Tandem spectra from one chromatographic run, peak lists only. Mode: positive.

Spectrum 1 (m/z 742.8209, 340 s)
102.0484, 146
110.0635, 198
115.0793, 131
120.0731, 952
129.0939, 295
136.0667, 371
159.0812, 999
171.1014, 407
199.0945, 378
221.0981, 193
248.1438, 142
258.0927, 260
282.1259, 184
300.1356, 178
318.1447, 655
319.1463, 128
386.1565, 139
446.2298, 158

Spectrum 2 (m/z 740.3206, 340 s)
102.0485, 160
110.0646, 235
120.0730, 877
129.0569, 165
129.0937, 301
136.0671, 391
159.0813, 999
171.1024, 326
185.0793, 167
186.1117, 155
187.0599, 201
199.0940, 445
221.0976, 202
248.1436, 192
258.0919, 327
282.1260, 196
318.1442, 736
446.2316, 285

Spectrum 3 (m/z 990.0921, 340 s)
120.0718, 161
129.0951, 92
136.0663, 66
159.0812, 170
171.1019, 197
199.0950, 207
200.0954, 71
221.0991, 99
240.0817, 88
258.0915, 123
282.1258, 68
300.1377, 79
318.1458, 999
319.1484, 93
357.1499, 97
428.1879, 82
465.2013, 168
990.1050, 77

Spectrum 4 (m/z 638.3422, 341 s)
102.0588, 410
110.0663, 181
120.0731, 403
124.0729, 397
129.0945, 450
131.0646, 139
133.0772, 999
136.0669, 199
146.0835, 223
155.0891, 210
159.0829, 348
166.0778, 394
177.1016, 311
181.0946, 138
185.0788, 144
185.1545, 285
201.1075, 135
235.1003, 147

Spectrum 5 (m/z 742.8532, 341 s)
102.0527, 193
110.0684, 253
120.0781, 999
129.0619, 127
129.0998, 280
136.0730, 258
159.0876, 920
170.0566, 134
171.1093, 281
181.0956, 125
185.0882, 164
199.1031, 280
221.1076, 196
258.1049, 214
282.1376, 159
300.1479, 139
318.1587, 711
319.1606, 128

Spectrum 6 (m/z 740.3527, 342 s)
110.0689, 237
115.0835, 165
120.0785, 872
129.1001, 232
136.0734, 401
159.0880, 999
171.1087, 510
186.1192, 170
199.1024, 590
203.0984, 169
221.1088, 274
231.0930, 169
248.1536, 188
258.1031, 287
282.1383, 233
300.1485, 200
318.1601, 914
446.2509, 266

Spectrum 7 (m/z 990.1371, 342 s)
110.0707, 138
120.0791, 124
129.1002, 223
159.0900, 304
171.1082, 186
173.1220, 106
199.1029, 308
203.0955, 77
221.1055, 169
240.0924, 78
258.1010, 129
282.1373, 140
300.1486, 104
318.1585, 999
319.1606, 176
357.1753, 126
465.2227, 216
593.2924, 76

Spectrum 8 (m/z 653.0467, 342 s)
102.0646, 359
104.0544, 165
110.0674, 356
120.0790, 375
124.0783, 217
129.0996, 487
133.0827, 999
136.0699, 354
144.0724, 180
146.0914, 209
155.0958, 150
159.0868, 221
177.1082, 443
187.1065, 148
200.1124, 187
200.1354, 164
270.1384, 160
581.2424, 158

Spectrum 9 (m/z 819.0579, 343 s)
110.0706, 347
120.0802, 384
136.0753, 92
171.1112, 317
181.1056, 115
199.1050, 464
209.1016, 127
221.1107, 162
282.1418, 206
300.1518, 280
318.1629, 999
319.1650, 198
337.1947, 216
365.1892, 278
408.2276, 124
436.2258, 217
465.2332, 126
622.2875, 92

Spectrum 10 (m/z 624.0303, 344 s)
331.9493, 32
393.9678, 45
413.9731, 26
415.9692, 27
455.9829, 39
475.9880, 33
477.9856, 67
540.0014, 160
541.0027, 22
558.0118, 46
622.0246, 999
624.0281, 28

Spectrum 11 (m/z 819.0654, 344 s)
110.0711, 242
120.0803, 266
171.1117, 290
181.1052, 86
199.1070, 344
203.1008, 82
209.1034, 116
221.1120, 199
282.1447, 155
300.1552, 163
318.1652, 999
319.1676, 185
337.1983, 246
365.1924, 217
408.2329, 114
436.2292, 172
465.2354, 105
622.2906, 84

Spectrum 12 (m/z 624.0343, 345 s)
393.9689, 40
413.9751, 21
415.9723, 30
455.9858, 34
475.9930, 45
477.9888, 65
540.0042, 164
541.0054, 30
558.0140, 45
622.0286, 999
624.0317, 30

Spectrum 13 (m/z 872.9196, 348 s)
110.0706, 579
120.0797, 443
129.1012, 999
130.0606, 379
136.0748, 705
143.1159, 523
155.0797, 521
159.0890, 614
160.0950, 372
169.1337, 372
175.1190, 554
181.0967, 374
187.1449, 355
229.1170, 389
240.1326, 368
260.1062, 895
312.1526, 463
325.1854, 363

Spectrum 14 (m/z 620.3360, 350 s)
269.9354, 104
287.9469, 72
289.9413, 69
291.9377, 84
331.9517, 183
333.9486, 68
351.9587, 107
352.9420, 73
393.9689, 273
413.9764, 154
415.9704, 160
455.9858, 310
457.9810, 70
475.9922, 301
477.9899, 391
540.0051, 999
541.0087, 108
558.0146, 405

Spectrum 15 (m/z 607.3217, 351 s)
104.0558, 169
110.0735, 242
120.0819, 265
129.1042, 359
171.0803, 122
180.1039, 999
182.0837, 120
185.0906, 123
196.0943, 122
199.1039, 108
209.1042, 160
254.1530, 111
282.1542, 133
287.1401, 158
303.1758, 404
397.2191, 172
443.2177, 128
446.7401, 117

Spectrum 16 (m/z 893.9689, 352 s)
103.0560, 266
110.0728, 289
120.0829, 998
129.1036, 999
136.0773, 436
143.1178, 334
148.0625, 277
155.0838, 278
159.0937, 700
171.1142, 243
173.1318, 239
183.1527, 276
201.1263, 447
213.0898, 293
253.1237, 285
261.1465, 354
423.1942, 270
449.7238, 370

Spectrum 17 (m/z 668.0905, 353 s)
110.0729, 180
120.0825, 585
129.1051, 269
132.0831, 92
136.0791, 182
159.0935, 999
160.0962, 98
166.0884, 757
167.0889, 109
183.1527, 100
186.1280, 233
187.0857, 111
207.1167, 149
209.1042, 114
253.1206, 440
329.1611, 111
622.0383, 799
623.0354, 130

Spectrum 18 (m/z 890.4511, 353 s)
102.0580, 236
120.0824, 688
129.1030, 999
136.0776, 459
148.0635, 440
159.0932, 842
166.0877, 263
183.1553, 286
187.0792, 242
201.1201, 216
212.1056, 437
214.1213, 326
226.1582, 262
237.1311, 249
253.1242, 246
313.1546, 214
587.3040, 266
890.4590, 325

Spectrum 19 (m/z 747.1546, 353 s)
103.0568, 130
104.0540, 171
110.0728, 254
120.0823, 999
129.1045, 966
136.0775, 198
143.1194, 163
148.0623, 188
155.0833, 133
171.1156, 161
173.1306, 140
181.1041, 142
187.1452, 141
201.1260, 224
209.1026, 162
214.1206, 190
226.1575, 165
280.1670, 162

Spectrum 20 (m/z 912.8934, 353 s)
120.0832, 504
129.1038, 671
136.0771, 250
159.0797, 258
169.1351, 174
181.1001, 172
226.1214, 167
226.1570, 282
240.1390, 210
312.1597, 171
315.1678, 440
342.6764, 288
378.2224, 185
449.7249, 192
587.2991, 999
588.3018, 369
643.3712, 307
643.8737, 325

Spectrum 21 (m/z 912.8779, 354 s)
110.0710, 275
120.0800, 378
129.1019, 999
136.0759, 320
148.0591, 236
159.0771, 185
183.1510, 173
199.0712, 240
201.1225, 350
216.0986, 252
226.1192, 375
312.1530, 340
315.1663, 383
342.6720, 217
559.2905, 226
587.2915, 746
588.2935, 193
643.3538, 285

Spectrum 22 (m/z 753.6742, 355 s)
103.0559, 194
110.0718, 476
120.0802, 776
129.1026, 999
136.0751, 570
155.0806, 194
159.0907, 302
171.1134, 193
183.1457, 245
185.1635, 178
215.1326, 168
226.1179, 196
228.1342, 163
235.1176, 167
237.1293, 167
244.1311, 241
258.1103, 190
628.3283, 182

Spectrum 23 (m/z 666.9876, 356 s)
110.0711, 116
120.0798, 192
129.1015, 221
136.0766, 118
159.0910, 198
166.0580, 79
166.0863, 335
181.1085, 141
187.1075, 76
198.1568, 64
209.1020, 298
210.1059, 70
253.1179, 178
520.2993, 70
540.0102, 81
558.0091, 103
622.0275, 999
623.0320, 163

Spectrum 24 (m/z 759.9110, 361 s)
110.0723, 433
120.0803, 591
129.1018, 999
136.0758, 572
141.1025, 460
159.0955, 214
169.0983, 692
173.1285, 214
175.1157, 219
226.1183, 199
237.1347, 233
277.1166, 184
298.1393, 388
405.2263, 279
417.2236, 189
417.7148, 196
528.2446, 202
654.3597, 298

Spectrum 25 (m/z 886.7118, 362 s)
120.0812, 133
129.1015, 223
136.0749, 250
171.1472, 158
199.1419, 164
199.1800, 686
213.0872, 234
226.1551, 298
227.1746, 999
228.1787, 194
284.1284, 175
312.2271, 167
326.2428, 479
327.2466, 132
471.3307, 211
578.3100, 202
642.3853, 126
773.4329, 162

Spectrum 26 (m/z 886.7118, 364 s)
120.0808, 330
129.1015, 278
136.0749, 284
159.0910, 199
171.1481, 123
199.1434, 132
199.1799, 635
213.0863, 128
226.1527, 162
227.1739, 999
228.1773, 192
284.1287, 121
326.2426, 365
327.2476, 115
425.3118, 146
471.3304, 303
642.3893, 140
773.4361, 118

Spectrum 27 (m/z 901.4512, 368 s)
110.0706, 334
120.0816, 452
129.1009, 999
136.0742, 357
141.0997, 180
155.0800, 200
159.0902, 236
169.0968, 274
173.1266, 217
181.0932, 179
186.0818, 180
186.1265, 213
198.1231, 179
201.1188, 216
229.1152, 173
242.1847, 198
257.1521, 177
337.1552, 207

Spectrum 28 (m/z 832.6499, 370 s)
102.0527, 253
110.0718, 520
120.0797, 921
129.1011, 999
136.0753, 896
155.0816, 312
159.0897, 508
169.0965, 270
173.1277, 276
201.1215, 378
209.0956, 311
212.1039, 289
213.0840, 327
217.0822, 250
227.1053, 251
229.1182, 312
240.1315, 316
258.1088, 271

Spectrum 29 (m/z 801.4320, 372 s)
110.0719, 421
120.0803, 708
129.1018, 597
136.0770, 293
141.1013, 375
155.0836, 196
169.0964, 387
173.1301, 232
181.1046, 260
185.1298, 199
201.1198, 307
209.1034, 999
231.1473, 301
251.1513, 223
270.1409, 210
298.1402, 232
322.1861, 471
323.1856, 270

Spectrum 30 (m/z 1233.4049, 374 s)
120.0812, 543
136.0775, 336
153.1024, 468
199.0718, 361
201.1067, 448
204.0849, 539
217.0778, 585
229.1006, 999
237.1271, 563
272.1085, 424
313.1575, 329
341.1524, 500
366.1382, 351
376.1687, 653
489.2526, 366
547.2103, 346
714.8724, 327
763.9034, 434

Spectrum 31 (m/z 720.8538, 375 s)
102.0515, 197
110.0669, 711
120.0762, 999
129.0967, 900
141.0967, 539
156.0702, 196
159.0812, 238
169.0899, 483
209.0914, 243
212.0928, 265
216.1231, 303
237.1216, 203
249.1100, 228
270.1327, 284
298.1280, 441
310.1603, 433
528.2160, 196
546.2256, 190

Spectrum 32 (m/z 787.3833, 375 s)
110.0662, 461
120.0751, 631
125.0660, 315
129.0963, 962
136.0708, 999
159.0852, 505
166.0536, 348
186.1175, 233
213.0774, 414
220.0986, 365
226.1453, 335
237.1239, 982
284.1116, 380
350.2029, 371
451.2445, 241
584.3083, 245
774.8825, 363
775.3832, 343

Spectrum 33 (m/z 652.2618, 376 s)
110.0647, 562
120.0756, 712
129.0977, 807
136.0695, 662
159.0840, 440
177.0227, 456
179.0415, 999
187.0649, 451
226.1453, 373
231.0337, 340
237.1230, 687
280.1273, 402
284.1124, 550
327.1797, 942
328.1871, 330
359.1511, 539
361.1672, 354
362.1743, 330

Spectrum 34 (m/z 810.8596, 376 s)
101.0669, 338
110.0659, 640
120.0755, 566
129.0969, 999
130.0597, 236
136.0686, 723
159.0835, 384
169.1239, 262
171.1060, 328
185.0828, 250
199.0959, 245
201.1145, 279
213.0788, 277
226.1098, 305
258.0954, 296
265.1034, 252
270.1241, 233
284.1172, 229

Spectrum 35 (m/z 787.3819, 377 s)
110.0664, 490
120.0762, 737
129.0962, 872
136.0695, 999
159.0844, 488
166.0538, 633
186.1154, 310
213.0778, 532
220.0990, 271
226.1443, 302
237.1248, 964
284.1144, 551
341.1787, 243
350.2028, 433
383.1756, 326
451.2451, 265
774.8876, 344
775.3817, 253

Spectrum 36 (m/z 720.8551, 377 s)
110.0662, 856
120.0764, 826
129.0965, 999
136.0696, 283
141.0952, 708
159.0839, 316
169.0907, 802
201.0779, 298
201.1129, 407
209.0947, 296
214.1103, 240
216.1255, 295
221.1160, 238
237.1192, 242
238.1230, 258
270.1340, 270
298.1279, 416
310.1606, 257

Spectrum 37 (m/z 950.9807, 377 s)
110.0663, 200
120.0758, 999
129.0960, 189
153.0945, 192
159.0851, 253
186.1157, 196
189.0801, 156
191.1086, 178
201.0965, 315
213.0777, 212
217.0728, 187
229.0894, 512
230.1011, 197
270.0963, 203
272.0952, 189
341.1299, 327
376.1524, 442
489.2312, 150

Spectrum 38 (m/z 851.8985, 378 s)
110.0658, 338
120.0755, 999
129.0962, 923
136.0692, 373
155.0745, 167
159.0802, 182
187.0988, 184
201.1136, 266
213.0770, 181
215.0905, 223
215.1296, 233
226.0694, 205
228.1629, 229
231.1609, 176
233.1528, 240
235.0955, 233
237.1248, 171
243.1262, 170

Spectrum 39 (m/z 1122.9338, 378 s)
110.0721, 171
120.0805, 999
129.1015, 180
153.1012, 161
159.0915, 173
186.1236, 172
191.1171, 260
201.1059, 350
217.0817, 211
229.1003, 514
272.1053, 157
341.1451, 267
376.1685, 522
389.1789, 153
489.2505, 250
763.9085, 149
898.9601, 197
971.9974, 170

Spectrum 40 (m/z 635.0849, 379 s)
104.0511, 372
110.0721, 999
114.0565, 213
120.0826, 181
129.1026, 385
136.0725, 189
141.0975, 193
156.0756, 324
183.1163, 209
185.0977, 217
201.1217, 243
209.1012, 229
209.1353, 190
212.1032, 208
227.1148, 213
237.1342, 380
313.1836, 213
350.2144, 201

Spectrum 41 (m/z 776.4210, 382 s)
110.0698, 640
120.0793, 758
129.1015, 999
136.0742, 535
143.1178, 207
157.1304, 331
159.0891, 465
185.1264, 631
186.0863, 201
187.1048, 206
213.0876, 323
217.1348, 352
237.1325, 335
242.1466, 269
245.1291, 208
272.1214, 258
300.1537, 212
316.1640, 465

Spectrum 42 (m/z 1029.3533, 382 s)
110.0705, 123
120.0791, 999
129.1004, 182
136.0741, 138
159.0891, 129
189.0871, 195
191.1169, 255
201.0663, 132
201.1033, 230
226.1179, 125
229.0963, 254
230.1094, 207
237.1202, 150
341.1400, 231
376.1661, 314
417.1710, 126
514.2682, 126
764.4048, 133

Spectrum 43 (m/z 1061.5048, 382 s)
110.0695, 374
120.0780, 499
129.1017, 999
136.0749, 231
138.0516, 267
159.0903, 317
183.1435, 302
187.1062, 244
197.1253, 413
201.0899, 231
201.1187, 233
204.0854, 249
215.1386, 235
216.0954, 368
243.1273, 317
285.1408, 230
354.1776, 248
383.1931, 235

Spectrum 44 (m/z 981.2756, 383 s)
110.0708, 651
120.0796, 754
129.1011, 999
136.0748, 386
159.0905, 692
186.1221, 293
201.1215, 421
207.1059, 320
209.0996, 284
213.0852, 312
216.1454, 312
226.1176, 374
226.1522, 404
228.1320, 343
243.1320, 298
268.1642, 271
286.1416, 370
863.4006, 279

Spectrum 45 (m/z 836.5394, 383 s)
110.0680, 396
120.0774, 540
129.0980, 810
136.0715, 999
159.0861, 546
166.0564, 434
201.1178, 220
213.0809, 393
220.0999, 273
226.1495, 440
227.0939, 225
237.1273, 815
238.1293, 207
284.1166, 404
350.2073, 454
451.2514, 265
471.3121, 367
578.2993, 372

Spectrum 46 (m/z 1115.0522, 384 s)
120.0777, 198
129.0976, 366
136.0715, 258
166.0558, 294
209.1322, 232
213.0810, 338
220.1025, 253
226.1501, 297
237.1281, 999
284.1151, 377
350.2092, 391
351.2127, 225
383.1794, 212
451.2518, 399
471.3121, 301
578.2910, 460
578.7988, 447
773.4013, 208

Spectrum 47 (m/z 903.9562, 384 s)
110.0671, 456
120.0773, 524
129.0983, 999
130.0608, 226
136.0723, 724
141.0953, 217
159.0862, 556
171.0751, 212
171.1074, 294
199.1068, 239
201.1167, 259
213.0803, 394
215.1317, 276
226.1124, 404
226.1455, 221
242.1396, 207
270.0992, 303
503.7733, 323

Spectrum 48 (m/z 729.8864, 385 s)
110.0671, 952
120.0761, 698
129.0976, 999
130.0604, 345
132.0757, 144
136.0707, 884
159.0854, 531
160.0896, 138
173.1215, 209
183.1426, 184
199.0997, 148
200.1340, 133
215.1295, 145
242.1774, 145
244.1233, 130
267.1001, 188
396.2562, 142
537.3342, 156

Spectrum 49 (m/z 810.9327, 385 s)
102.0518, 141
110.0677, 712
120.0764, 365
127.0823, 151
129.0972, 999
130.0603, 353
132.0760, 216
136.0705, 965
155.0749, 193
159.0860, 729
173.1215, 198
183.1424, 285
199.0992, 175
201.1160, 166
211.1361, 168
239.1044, 140
267.1002, 154
396.2556, 173

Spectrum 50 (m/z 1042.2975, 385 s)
110.0676, 987
119.0459, 249
120.0760, 726
129.0965, 937
130.0594, 276
136.0709, 999
159.0853, 542
183.1429, 538
186.1163, 217
199.1010, 222
201.1137, 224
211.1384, 348
226.1098, 222
227.0958, 254
242.1745, 245
245.0691, 269
267.0982, 225
316.1402, 276

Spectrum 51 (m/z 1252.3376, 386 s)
110.0670, 449
120.0763, 932
129.0979, 999
132.0966, 360
136.0716, 563
185.1210, 284
189.1151, 362
201.1152, 276
216.0887, 258
226.1131, 271
249.1502, 255
266.1523, 341
284.1132, 617
581.2651, 281
656.3299, 362
656.5657, 292
685.0908, 421
913.1161, 318

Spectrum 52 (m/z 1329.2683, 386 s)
110.0675, 346
120.0762, 999
129.0973, 713
132.0963, 471
136.0715, 885
189.1158, 701
191.1097, 307
219.1043, 332
226.1101, 343
249.1488, 274
284.1130, 610
324.1180, 297
347.1600, 352
730.8690, 363
874.7537, 320
912.4566, 279
912.7834, 296
913.1139, 351

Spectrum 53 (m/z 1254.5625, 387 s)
110.0732, 612
120.0826, 999
129.1041, 862
136.0775, 933
143.1189, 372
183.1522, 357
189.1252, 438
191.1233, 267
201.1264, 300
226.1219, 328
226.1554, 287
266.1665, 274
284.1281, 885
649.8630, 315
656.3549, 325
685.1208, 292
731.1578, 309
974.1971, 359

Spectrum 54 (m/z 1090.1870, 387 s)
103.0566, 218
110.0731, 480
120.0824, 975
129.1037, 999
132.1036, 204
136.0777, 831
143.1187, 232
183.1512, 329
189.1253, 336
226.1208, 287
226.1563, 271
284.1282, 499
369.2216, 217
397.2159, 309
632.0858, 195
649.6032, 318
649.8600, 214
656.8461, 201

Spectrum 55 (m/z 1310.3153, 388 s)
110.0741, 213
120.0825, 999
129.1045, 466
136.0769, 587
183.1505, 167
189.1257, 320
244.0961, 172
249.1269, 190
249.1660, 197
277.1593, 169
284.1277, 412
302.2131, 177
656.6017, 181
684.8701, 254
685.1279, 197
685.3757, 167
730.9067, 185
912.8225, 178

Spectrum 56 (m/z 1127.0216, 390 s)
110.0695, 378
120.0794, 999
129.1002, 791
136.0739, 717
143.1150, 166
183.1475, 163
189.1190, 259
191.1146, 153
201.1203, 182
203.0994, 145
211.1405, 151
226.1518, 202
266.1574, 210
284.1179, 472
369.2072, 174
397.2009, 221
656.3268, 146
656.8400, 156

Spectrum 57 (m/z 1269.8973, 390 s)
120.0790, 999
129.1009, 796
136.0728, 641
143.1157, 342
189.1200, 389
191.1149, 374
237.1301, 472
239.1053, 281
284.1208, 886
350.2128, 315
451.2569, 321
599.0474, 255
649.5808, 332
655.3139, 258
656.3273, 255
656.8310, 272
684.8715, 284
1269.8934, 282

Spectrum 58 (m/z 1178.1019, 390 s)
120.0779, 999
129.0997, 750
136.0744, 205
216.0934, 181
227.1013, 188
242.1453, 154
284.1194, 232
716.4332, 242
716.9327, 199
823.4941, 192
823.9970, 324
889.0157, 251
890.0141, 223
996.5579, 172
997.0604, 186
997.5681, 159
1047.0796, 270
1047.5862, 331

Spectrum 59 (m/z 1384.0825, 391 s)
110.0684, 351
120.0785, 999
129.1013, 683
132.0989, 416
136.0732, 738
157.1290, 229
167.0786, 244
189.1176, 467
240.0916, 371
284.1194, 712
324.1264, 237
369.2057, 244
649.3244, 234
656.5854, 244
684.8549, 279
912.8068, 238
973.8279, 240
974.5184, 278

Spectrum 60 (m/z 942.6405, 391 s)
102.0563, 194
120.0821, 999
129.1039, 621
187.0730, 151
216.1005, 356
242.1506, 185
259.1099, 251
277.1212, 186
286.1437, 158
356.1478, 155
630.4274, 174
716.4520, 318
716.9504, 210
772.9951, 145
773.4960, 140
823.5181, 281
824.0185, 259
889.5404, 139

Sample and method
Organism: Homo sapiens
Instrument: maXis
Study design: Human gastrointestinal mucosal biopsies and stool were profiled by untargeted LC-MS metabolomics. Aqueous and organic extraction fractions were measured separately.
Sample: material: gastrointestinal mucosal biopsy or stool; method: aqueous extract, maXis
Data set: Human dataset
Keywords: Human, Gastrointestinal tract
